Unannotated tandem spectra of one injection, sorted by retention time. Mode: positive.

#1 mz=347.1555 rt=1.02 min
(91.055) 302 / (139.004) 46 / (165.075) 50 / (181.048) 35 / (198.125) 293 / (198.136) 55 / (198.155) 37 / (302.262) 23 / (311.233) 46 / (329.235) 24 / (347.158) 999

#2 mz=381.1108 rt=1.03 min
(64.980) 15 / (154.931) 23 / (172.943) 65 / (200.978) 44 / (215.006) 45 / (219.923) 27 / (260.957) 173 / (298.949) 32 / (321.012) 77 / (381.108) 999

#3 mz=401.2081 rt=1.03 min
(59.063) 999 / (88.077) 84 / (141.058) 33 / (185.136) 38 / (214.958) 96 / (258.962) 60 / (289.064) 189 / (296.956) 300 / (302.275) 106 / (365.304) 90 / (366.298) 54 / (383.318) 37 / (384.311) 74

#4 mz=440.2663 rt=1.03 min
(57.081) 48 / (71.089) 169 / (99.011) 42 / (104.105) 86 / (113.129) 22 / (113.140) 67 / (149.023) 77 / (180.979) 343 / (198.989) 383 / (423.247) 999 / (423.331) 195 / (423.355) 130 / (440.266) 263

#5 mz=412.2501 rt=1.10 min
(55.054) 25 / (83.088) 169 / (100.112) 999 / (128.111) 24 / (146.876) 23 / (148.887) 52 / (148.900) 23 / (149.022) 60 / (190.896) 44 / (217.028) 28 / (218.014) 38 / (232.984) 545 / (250.995) 61 / (291.958) 87 / (293.005) 578 / (310.942) 45 / (311.006) 113 / (351.912) 24 / (352.039) 388 / (371.158) 197 / (377.209) 25 / (395.248) 64 / (412.246) 517

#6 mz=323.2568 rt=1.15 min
(98.975) 171 / (98.988) 79 / (99.010) 52 / (104.992) 346 / (129.098) 90 / (141.130) 251 / (158.998) 399 / (159.032) 150 / (163.108) 101 / (203.023) 38 / (203.031) 113 / (262.980) 999 / (278.946) 132 / (305.241) 161 / (305.258) 323

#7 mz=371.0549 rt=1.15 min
(59.063) 948 / (59.088) 61 / (116.967) 355 / (129.056) 89 / (178.035) 26 / (195.037) 999 / (268.265) 414 / (293.013) 135 / (310.993) 174 / (328.997) 119 / (329.005) 274 / (371.057) 784

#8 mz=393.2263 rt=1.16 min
(100.115) 38 / (100.124) 23 / (113.058) 48 / (119.084) 33 / (149.024) 366 / (167.031) 39 / (195.038) 91 / (221.135) 33 / (230.926) 34 / (248.197) 24 / (272.939) 107 / (275.181) 50 / (293.189) 77 / (295.243) 52 / (375.241) 73 / (376.264) 999 / (376.306) 44 / (393.222) 171

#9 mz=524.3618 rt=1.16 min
(69.071) 23 / (71.086) 29 / (89.060) 55 / (121.064) 77 / (121.100) 25 / (133.084) 56 / (147.079) 74 / (165.184) 22 / (177.112) 60 / (184.074) 38 / (240.232) 26 / (244.261) 91 / (245.269) 122 / (246.268) 35 / (247.219) 27 / (247.242) 36 / (335.253) 31 / (339.291) 999 / (352.278) 32 / (452.772) 96 / (452.782) 36 / (515.857) 389 / (524.364) 703

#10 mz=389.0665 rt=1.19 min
(116.968) 325 / (134.980) 41 / (152.984) 27 / (195.036) 999 / (371.055) 280 / (389.061) 52

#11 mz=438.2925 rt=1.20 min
(116.969) 68 / (195.035) 309 / (239.148) 57 / (244.263) 999 / (421.354) 31 / (438.292) 123

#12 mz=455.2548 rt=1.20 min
(59.063) 736 / (150.031) 21 / (290.949) 60 / (394.891) 35 / (397.322) 17 / (455.253) 999

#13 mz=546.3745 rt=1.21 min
(85.101) 48 / (86.106) 32 / (89.062) 76 / (119.085) 38 / (121.063) 38 / (125.000) 39 / (133.087) 159 / (133.100) 27 / (163.113) 44 / (165.090) 104 / (175.099) 107 / (177.114) 46 / (184.072) 999 / (184.093) 23 / (185.076) 548 / (186.077) 245 / (199.122) 65 / (207.997) 66 / (221.138) 34 / (247.201) 127 / (291.231) 126 / (361.262) 175 / (449.378) 49 / (474.789) 150 / (474.817) 50 / (511.373) 104 / (528.308) 53 / (528.339) 145 / (537.868) 517

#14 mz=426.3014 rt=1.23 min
(55.057) 37 / (83.085) 46 / (88.075) 38 / (100.111) 332 / (119.084) 72 / (119.097) 22 / (149.024) 12 / (354.877) 180 / (426.298) 999

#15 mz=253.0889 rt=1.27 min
(59.062) 412 / (88.937) 36 / (114.955) 34 / (116.967) 830 / (134.979) 67 / (152.986) 37 / (193.009) 20 / (195.037) 999 / (253.087) 116

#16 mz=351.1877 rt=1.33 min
(59.061) 24 / (194.959) 23 / (232.982) 34 / (291.163) 999 / (292.162) 28 / (309.174) 116 / (334.256) 51

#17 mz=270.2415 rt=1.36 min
(57.074) 43 / (58.068) 87 / (58.074) 218 / (67.053) 187 / (71.047) 144 / (76.076) 423 / (76.090) 149 / (81.071) 103 / (88.077) 80 / (95.082) 56 / (99.080) 369 / (119.100) 125 / (121.096) 63 / (128.061) 194 / (133.096) 198 / (161.091) 290 / (252.249) 181 / (253.150) 999

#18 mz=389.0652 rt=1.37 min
(116.968) 312 / (134.978) 39 / (152.989) 23 / (195.036) 999 / (371.055) 186 / (389.064) 66

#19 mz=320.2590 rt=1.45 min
(98.975) 35 / (113.059) 26 / (116.963) 20 / (158.990) 15 / (158.995) 88 / (159.001) 30 / (219.049) 125 / (219.062) 53 / (320.254) 999

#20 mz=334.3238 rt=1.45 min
(88.075) 12 / (102.092) 18 / (146.870) 27 / (232.972) 13 / (232.983) 40 / (270.281) 29 / (271.284) 117 / (272.286) 189 / (274.186) 7 / (293.006) 30 / (299.217) 79 / (299.239) 31 / (316.312) 31 / (334.321) 999

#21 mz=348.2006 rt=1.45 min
(55.057) 230 / (69.074) 172 / (77.056) 136 / (79.057) 69 / (113.059) 999 / (128.957) 59 / (154.123) 579 / (172.127) 917 / (176.163) 344 / (294.898) 356 / (295.223) 400 / (348.199) 483

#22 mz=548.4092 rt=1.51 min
(89.060) 16 / (121.067) 12 / (133.085) 20 / (134.089) 17 / (135.090) 12 / (147.083) 11 / (165.091) 14 / (166.096) 13 / (177.114) 9 / (178.118) 11 / (184.074) 53 / (185.073) 20 / (247.207) 14 / (248.201) 13 / (249.217) 19 / (288.294) 39 / (291.234) 18 / (292.235) 39 / (293.238) 29 / (337.266) 19 / (354.301) 18 / (384.143) 9 / (402.172) 12 / (403.249) 8 / (404.237) 29 / (405.239) 61 / (477.351) 9 / (531.382) 370 / (548.407) 999

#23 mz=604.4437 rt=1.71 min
(89.061) 18 / (133.087) 41 / (146.984) 15 / (165.089) 21 / (177.115) 29 / (184.071) 11 / (209.118) 23 / (261.222) 22 / (288.290) 16 / (305.248) 41 / (339.286) 9 / (349.275) 29 / (434.294) 8 / (447.264) 60 / (485.266) 134 / (488.298) 15 / (499.364) 15 / (507.439) 10 / (519.320) 33 / (541.272) 12 / (543.412) 9 / (544.242) 19 / (544.337) 392 / (544.377) 33 / (546.350) 73 / (587.325) 19 / (587.413) 234 / (602.530) 12 / (604.443) 999

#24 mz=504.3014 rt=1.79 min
(217.020) 133 / (288.292) 30 / (310.272) 999 / (363.291) 108 / (504.304) 290

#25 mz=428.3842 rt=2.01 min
(57.073) 48 / (59.063) 609 / (88.073) 29 / (89.059) 24 / (91.060) 42 / (93.067) 18 / (100.110) 56 / (121.063) 42 / (165.085) 12 / (209.113) 27 / (271.151) 305 / (308.201) 56 / (325.340) 34 / (368.210) 49 / (369.211) 456 / (411.308) 262 / (411.344) 39 / (428.385) 999

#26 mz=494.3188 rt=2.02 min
(116.969) 127 / (134.978) 43 / (195.036) 999 / (282.280) 48 / (300.296) 44 / (494.318) 119

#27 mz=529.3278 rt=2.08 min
(86.098) 14 / (104.107) 103 / (137.015) 5 / (162.944) 11 / (180.952) 6 / (184.075) 44 / (192.952) 20 / (195.035) 12 / (217.018) 11 / (236.995) 7 / (309.208) 5 / (316.326) 16 / (316.947) 10 / (327.286) 53 / (335.120) 8 / (335.133) 12 / (335.215) 47 / (335.232) 12 / (366.181) 6 / (433.206) 21 / (433.253) 27 / (445.210) 54 / (469.159) 9 / (485.190) 19 / (489.231) 23 / (492.263) 10 / (492.280) 6 / (492.299) 32 / (492.347) 122 / (499.794) 55 / (499.817) 23 / (512.391) 7 / (529.328) 999

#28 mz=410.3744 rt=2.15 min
(59.062) 588 / (113.133) 13 / (115.075) 17 / (149.023) 270 / (167.034) 24 / (261.149) 21 / (279.159) 24 / (316.322) 22 / (352.321) 17 / (369.215) 34 / (375.251) 17 / (393.227) 91 / (393.324) 14 / (410.374) 999

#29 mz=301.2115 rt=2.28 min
(96.954) 8 / (132.931) 25 / (180.977) 302 / (189.016) 18 / (238.995) 27 / (241.037) 27 / (245.063) 13 / (248.244) 14 / (266.178) 7 / (273.294) 7 / (283.166) 29 / (283.191) 7 / (283.282) 170 / (284.170) 22 / (284.187) 22 / (301.213) 999

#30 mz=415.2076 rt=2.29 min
(295.194) 999 / (303.083) 22 / (313.201) 191 / (355.216) 177 / (355.251) 29 / (373.230) 57 / (415.210) 404

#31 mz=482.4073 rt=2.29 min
(57.073) 19 / (85.106) 23 / (88.077) 18 / (89.061) 92 / (89.071) 18 / (100.110) 63 / (133.087) 176 / (177.113) 63 / (195.118) 26 / (209.025) 45 / (209.054) 27 / (221.138) 19 / (223.061) 33 / (223.079) 28 / (225.063) 38 / (266.995) 21 / (281.051) 77 / (283.054) 135 / (283.177) 515 / (288.289) 792 / (298.326) 43 / (316.330) 34 / (341.310) 151 / (357.055) 18 / (373.087) 24 / (396.254) 38 / (421.996) 26 / (422.247) 39 / (465.101) 27 / (465.130) 40 / (465.376) 465 / (482.405) 999

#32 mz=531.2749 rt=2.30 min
(77.041) 44 / (119.087) 548 / (133.063) 48 / (135.084) 77 / (195.037) 46 / (307.118) 87 / (337.231) 121 / (385.214) 130 / (397.193) 33 / (427.246) 68 / (427.268) 102 / (513.282) 37 / (531.270) 999

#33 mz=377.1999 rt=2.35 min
(98.977) 28 / (195.034) 112 / (196.917) 36 / (256.965) 999 / (274.974) 158 / (316.993) 21 / (317.026) 36 / (341.242) 32 / (377.194) 109

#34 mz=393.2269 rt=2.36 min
(81.067) 19 / (100.112) 75 / (113.058) 40 / (113.062) 65 / (113.133) 42 / (114.065) 44 / (115.072) 46 / (116.970) 39 / (149.024) 587 / (167.037) 74 / (195.040) 180 / (217.014) 166 / (217.029) 42 / (261.151) 35 / (272.999) 24 / (306.932) 138 / (332.961) 137 / (333.005) 92 / (333.135) 39 / (333.213) 881 / (340.232) 66 / (351.226) 151 / (352.232) 165 / (358.261) 81 / (360.190) 41 / (376.260) 393 / (393.223) 999

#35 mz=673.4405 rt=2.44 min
(184.074) 10 / (195.034) 18 / (316.318) 10 / (330.237) 9 / (330.926) 10 / (331.236) 16 / (367.196) 18 / (391.245) 9 / (460.278) 28 / (468.369) 9 / (476.018) 9 / (479.314) 11 / (489.346) 9 / (489.368) 22 / (490.358) 120 / (515.254) 10 / (520.004) 15 / (532.367) 11 / (548.023) 50 / (558.393) 11 / (560.064) 48 / (574.389) 19 / (578.068) 19 / (590.107) 24 / (613.209) 146 / (613.339) 14 / (613.476) 23 / (614.352) 180 / (638.169) 20 / (655.392) 10 / (656.386) 12 / (656.433) 13 / (656.498) 37 / (671.296) 15 / (671.422) 10 / (673.434) 999

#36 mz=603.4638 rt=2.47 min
(321.212) 999 / (339.222) 164 / (603.467) 557

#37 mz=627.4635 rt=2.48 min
(321.209) 49 / (327.231) 23 / (339.217) 19 / (343.176) 23 / (343.198) 52 / (344.198) 30 / (344.209) 54 / (345.210) 859 / (363.223) 52 / (627.460) 999

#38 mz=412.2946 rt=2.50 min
(59.063) 40 / (100.112) 44 / (149.024) 23 / (217.018) 366 / (218.022) 423 / (316.320) 343 / (318.327) 50 / (327.234) 57 / (358.300) 22 / (371.225) 119 / (376.320) 999 / (412.294) 705

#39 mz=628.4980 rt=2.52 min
(71.084) 11 / (86.097) 8 / (89.059) 17 / (133.086) 69 / (177.109) 35 / (184.076) 44 / (265.170) 64 / (285.283) 22 / (316.326) 16 / (345.205) 121 / (346.208) 81 / (362.082) 17 / (363.215) 25 / (415.248) 138 / (465.255) 9 / (487.283) 145 / (487.310) 68 / (508.136) 20 / (546.339) 51 / (546.354) 159 / (611.475) 289 / (628.495) 999

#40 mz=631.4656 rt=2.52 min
(195.036) 25 / (327.226) 582 / (371.232) 91 / (437.195) 49 / (487.271) 36 / (487.305) 13 / (511.143) 33 / (511.177) 20 / (546.347) 131 / (546.369) 21 / (571.175) 42 / (572.300) 28 / (588.311) 43 / (613.216) 29 / (613.292) 15 / (631.466) 999

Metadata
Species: Homo sapiens
Sample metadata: material: cultured liver cells; strain: Huh-7; method: positive mode QTOF
Dataset: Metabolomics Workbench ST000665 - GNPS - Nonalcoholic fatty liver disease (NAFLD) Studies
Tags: Metabolomics Workbench, ST000665, MS analysis
